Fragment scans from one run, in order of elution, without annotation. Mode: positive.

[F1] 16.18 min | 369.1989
111.0375 30
130.9547 33
134.9612 33
154.0020 43
159.9781 41
167.0086 33
169.9988 100
170.0388 30
174.9471 64
177.9782 39
179.9918 37
186.9236 31
190.8672 40
191.9679 40
215.9711 42
227.0580 54
242.1014 40
248.8770 34
253.0872 38
261.0184 36
266.9979 39
267.8965 31

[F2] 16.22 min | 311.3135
121.1023 41
151.8591 67
165.1600 47
168.8640 93
174.8965 44
176.0887 43
180.8624 100
183.0265 44
185.8684 50
186.8723 47
190.8699 50
191.9926 50
193.9145 56
196.8574 57
197.9805 41
202.9211 53
217.8682 46
219.2169 44
222.1914 42
250.0123 41
250.8996 43
255.8634 42

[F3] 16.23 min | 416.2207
139.9873 54
149.0176 100
150.0230 66
150.9295 35
160.9681 46
169.0117 43
172.9252 31
186.0600 33
196.0877 31
198.0296 33
207.0304 33
209.9176 38
218.8623 30
222.8538 38
245.8159 33
261.0732 30
276.8105 33
291.1857 30
309.8338 32
312.9228 37
316.2421 32
323.2245 33

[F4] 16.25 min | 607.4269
169.0793 29
199.0345 26
205.0839 26
249.0974 26
308.1588 34
310.1570 100
311.1667 38
367.1258 25
414.9811 27
437.0679 32
446.0760 33
453.9295 34
467.9797 28
481.8029 30
502.0793 25
517.1561 26
518.1188 26
566.0851 30
566.4059 28
584.4088 57
602.4220 38
602.6390 33

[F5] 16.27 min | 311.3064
166.8939 17
173.8661 18
195.9526 16
196.8576 28
213.9670 21
218.8606 22
221.1855 22
227.8282 18
237.1082 19
243.8747 30
248.0322 18
250.8977 19
254.8646 40
256.2593 100
258.8611 29
259.8607 17
263.8293 16
272.8784 42
277.2133 35
279.2346 18
283.8722 17
295.2245 29

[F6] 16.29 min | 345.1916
149.1276 55
151.9169 56
158.9261 47
159.9630 52
159.9768 50
163.0685 53
172.8567 100
176.9239 67
176.9820 47
185.8879 52
186.8956 44
187.1071 61
190.8671 62
192.9986 51
194.9351 47
196.0176 67
200.8643 68
251.9056 60
269.1270 47
284.2953 52
301.1512 45
309.8583 52

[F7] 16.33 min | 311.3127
130.9187 60
139.9852 41
148.9520 51
149.1332 41
157.9604 75
161.1256 63
162.8277 56
164.8678 54
164.9135 53
165.8679 71
181.8713 47
195.8734 52
195.9547 42
196.8569 54
196.9330 61
200.8866 70
203.0327 45
205.8370 56
214.8698 47
227.8796 43
256.2609 100
293.2242 42

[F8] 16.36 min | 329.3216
163.9714 38
172.8553 26
174.9867 50
183.0974 30
190.9288 30
191.9395 30
202.9533 28
208.8315 31
213.0713 27
217.8551 26
231.0586 47
243.8403 31
243.8790 28
246.8590 33
248.9346 26
254.8668 37
261.8209 29
270.8862 31
285.2742 100
308.8709 30
326.2929 57
326.3388 47

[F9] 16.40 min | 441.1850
141.9526 12
212.0463 11
226.0617 13
240.0769 13
254.0933 29
266.1652 15
268.1089 14
310.1561 100
311.1608 46
312.1717 15
328.1688 11
356.1640 27
356.1999 23
374.1739 26
387.1644 10
397.1910 71
397.2245 18
398.1930 24
402.2023 21
415.2005 48
415.2372 20
416.2043 16

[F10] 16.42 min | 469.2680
141.9531 29
169.9970 26
184.0125 17
198.0289 19
215.9750 26
226.0584 13
240.0779 33
243.0384 10
254.0939 20
268.1082 14
269.1135 10
294.1971 23
310.1579 15
332.1389 11
338.1895 100
339.1902 34
356.2015 11
363.2037 12
369.1958 14
384.1940 18
410.1506 10
415.1959 13

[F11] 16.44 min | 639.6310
119.0283 16
133.0436 41
135.0224 13
149.0392 32
151.0167 14
171.1514 17
185.1671 14
213.1992 13
241.2323 26
283.2793 15
291.1245 13
309.2939 14
310.2958 23
311.3105 96
312.3156 25
329.3234 100
330.3252 17
339.1976 17
371.3144 14
507.3156 15
605.4308 17
639.6357 20

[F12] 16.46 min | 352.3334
127.0876 5
231.2101 4
241.2311 5
259.2423 4
273.2569 5
309.2950 6
311.3108 100
312.3134 24
329.3218 99
330.3245 25
331.3221 4
352.3380 41

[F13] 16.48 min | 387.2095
129.0489 40
147.0585 9
149.0175 100
150.9293 8
167.0293 38
181.9385 8
212.0448 19
241.1762 22
242.1803 8
259.1878 29
274.8556 8
279.1580 8
287.9808 11
289.9977 8
292.9197 10
294.0699 9
310.1581 14
311.1604 10
338.1530 9
351.1989 9
369.1963 9
371.3201 8

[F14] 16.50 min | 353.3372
172.9743 37
190.8674 48
190.9848 77
193.9994 50
194.0275 37
200.8625 38
208.9595 54
211.1846 57
219.9717 91
227.1975 100
227.9430 43
228.1982 43
231.2089 41
234.8579 60
234.9893 57
237.8665 38
248.9690 41
266.9092 36
273.2574 37
280.1308 81
286.9626 39
295.1980 51

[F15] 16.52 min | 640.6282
149.0387 2
311.3109 21
312.3135 6
329.3214 16
330.3238 6
371.3159 9
373.3126 2
385.3285 2
387.3093 2
403.8760 2
405.3194 3
406.3275 2
507.3159 6
508.3172 4
509.3230 2
524.9642 2
579.7329 2
605.4304 12
606.4324 5
607.4277 3
623.4390 2
640.6330 100

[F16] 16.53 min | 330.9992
139.1418 23
174.9872 67
184.9067 24
208.9367 23
209.1860 22
245.8041 23
246.8580 100
263.8636 23
267.2262 23
270.2753 34
272.8780 39
282.2759 23
286.2795 29
288.8987 29
289.8983 23
292.8728 23
293.2112 27
296.6837 22
311.3098 73
313.2695 49
328.3395 80
329.3225 70

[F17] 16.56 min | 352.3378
127.0895 46
129.1040 81
150.9208 23
158.0003 23
163.1442 26
169.9008 30
172.8572 53
201.0669 23
201.9907 23
206.9625 41
215.1919 24
219.9720 67
227.1987 100
230.8023 23
237.9454 24
248.8325 31
256.2581 31
259.9173 26
272.0262 29
280.1406 28
316.8002 25
323.2242 32

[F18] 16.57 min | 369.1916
121.0596 46
141.9649 63
151.1422 46
155.9807 98
159.9772 44
169.0161 48
169.9988 100
171.1339 46
172.8557 56
174.9483 94
188.0078 53
192.9565 64
205.8565 45
217.8781 46
227.0535 46
230.9070 49
245.8296 44
249.0537 62
251.0718 49
260.8334 44
266.9988 44
268.0937 46

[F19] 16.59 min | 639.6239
133.0433 2
211.1403 1
239.2357 1
292.8715 1
311.1597 1
311.3104 7
312.3148 1
313.2938 1
329.3212 9
330.3246 4
331.3184 1
369.1501 1
371.3176 1
385.3294 2
387.3101 1
406.3203 2
507.3164 3
605.4319 6
606.4312 3
607.4239 1
623.4391 2
639.6314 100

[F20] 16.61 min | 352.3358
127.0878 100
135.1104 43
152.9934 41
167.1750 67
168.9334 39
169.9657 38
172.8563 59
175.8647 41
183.0068 38
194.9989 41
199.9727 59
208.9642 41
209.0265 39
215.9844 43
224.0676 45
227.1953 87
235.0921 39
242.8982 59
255.8378 39
262.8494 46
313.2035 39
336.2006 41

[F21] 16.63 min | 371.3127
129.0495 38
165.0838 20
169.9974 12
215.9734 47
226.0602 29
227.1236 100
238.0612 13
240.0777 17
254.0941 31
257.9455 21
268.1073 11
281.1139 14
301.8509 9
310.1570 9
325.2940 9
327.2067 17
328.1676 19
333.0948 9
353.0330 9
355.0733 10
368.2377 9
368.3929 25

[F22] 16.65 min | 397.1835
141.9533 27
169.9975 35
182.9435 12
184.0137 25
224.1167 17
226.0631 15
227.1234 12
227.1959 19
240.0772 14
254.0943 19
266.1664 25
267.1702 16
279.2131 12
282.1249 16
310.1572 100
311.1631 47
312.1689 12
313.1643 37
315.1578 14
319.1717 20
329.1750 15
377.3238 14

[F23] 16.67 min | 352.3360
125.1261 53
157.1355 93
171.9986 51
172.8580 54
180.0156 62
183.1102 43
191.0191 67
191.8291 52
208.9186 45
213.1983 62
215.0563 43
225.8625 80
227.1936 100
232.7683 47
234.8556 44
237.1554 45
250.9525 50
254.8608 47
256.2593 61
280.1294 69
297.1598 44
336.1879 85

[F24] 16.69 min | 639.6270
119.0291 19
127.0877 15
133.0432 28
134.0434 10
149.0387 16
171.1520 13
178.9963 9
213.1986 9
227.2151 15
231.2108 11
241.2313 16
309.2940 10
311.3109 100
312.3126 23
313.2884 18
329.3213 62
330.3245 16
405.3240 11
507.3192 9
605.4257 16
607.4282 11
639.6288 19

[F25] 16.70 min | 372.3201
111.0420 54
129.0485 100
154.0730 52
165.0622 46
168.0614 46
168.9895 68
176.9588 51
187.8427 47
188.8507 64
188.9776 49
194.0080 52
196.9915 58
201.9866 67
210.0028 46
212.9030 46
235.9978 49
251.0680 65
277.9872 53
311.1674 46
314.7691 62
368.3826 62
369.4096 71

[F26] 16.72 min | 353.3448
213.1994 5
227.2142 5
241.2314 7
309.2950 10
311.3103 89
312.3133 26
329.3216 100
330.3241 22
353.3410 12

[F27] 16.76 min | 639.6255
133.0433 1
149.0400 1
210.0824 1
211.1378 2
311.3113 8
312.3136 1
314.2923 1
329.3215 10
330.3223 4
338.1865 1
371.3151 3
386.3297 1
387.3098 2
405.3218 2
507.3179 3
508.3182 2
510.3245 1
597.0950 1
605.4268 8
606.4277 4
607.4333 2
639.6304 100

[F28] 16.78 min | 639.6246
119.0301 18
127.0883 14
133.0442 27
134.0475 13
135.0228 12
149.0386 23
161.1268 9
171.1521 13
227.2160 11
241.2306 10
255.2470 10
311.3099 100
312.3118 22
329.3208 78
330.3229 15
339.1959 12
370.2011 9
387.3084 9
417.0547 11
507.3189 12
509.3232 9
639.6317 23

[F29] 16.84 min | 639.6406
149.0395 22
310.1548 14
311.1589 9
311.3117 51
312.3123 30
329.3221 100
330.3268 22
331.3208 10
371.3146 12
386.3342 14
387.3114 20
405.3194 11
507.3179 57
508.3174 20
509.3191 12
525.3306 9
605.4276 53
606.4313 18
607.4248 14
623.4282 11
624.4363 9
627.0463 9

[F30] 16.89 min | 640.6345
133.0451 2
149.0397 2
311.3108 13
312.3139 6
329.3219 19
330.3248 4
331.3273 2
338.0131 1
371.3143 6
385.3309 2
386.3340 1
387.3097 4
405.3234 3
406.3282 2
507.3200 6
508.3184 3
538.8358 1
541.6981 1
605.4280 11
606.1365 2
606.4304 6
640.6327 100

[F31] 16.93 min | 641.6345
311.3098 9
329.3217 7
507.3185 4
605.4308 4
639.6307 100
641.6337 18

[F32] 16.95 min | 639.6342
119.0281 44
127.0885 21
133.0445 90
135.0223 22
149.0400 33
185.1677 15
213.1977 22
227.2163 15
241.2315 20
259.2416 16
283.2774 21
309.2995 17
311.3106 100
312.3166 30
313.2909 30
329.3213 97
330.3235 23
331.3277 18
371.3182 17
507.3178 19
605.4317 26
639.6299 28

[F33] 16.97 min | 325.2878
149.0179 14
174.9858 40
176.9851 11
183.0965 66
190.9290 11
205.1041 9
207.9953 14
233.9676 9
246.8582 10
249.2559 11
250.9945 11
260.8083 12
265.2508 11
268.9155 11
272.9850 10
279.0901 47
280.0931 20
282.2773 10
285.2758 90
286.2816 25
311.3081 12
325.2902 100

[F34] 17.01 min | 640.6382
133.0445 3
149.0382 3
311.3100 10
312.3138 3
329.3225 19
330.3258 5
338.1888 3
371.3152 9
372.3203 2
385.3292 2
386.3360 2
387.3120 2
405.3215 4
507.3181 7
508.3177 3
533.9561 1
605.0703 2
605.4291 11
606.4290 6
607.4285 3
608.4294 2
640.6337 100

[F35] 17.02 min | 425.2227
131.9244 100
133.0433 55
167.9301 27
168.9733 27
169.9979 97
182.0715 35
184.0126 52
198.0342 36
210.1000 28
224.0336 47
224.1171 33
233.0606 28
235.8918 30
254.0923 38
267.9041 26
269.7913 28
272.8853 29
295.1921 63
302.8020 27
337.1807 84
339.1946 31
371.1433 28

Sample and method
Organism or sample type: Aspergillus fumigatus
MS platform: impact II
Medium: AF6
Strain: CBS144.89
Study: Aspergillus fumigatus CBS144.89 in different media
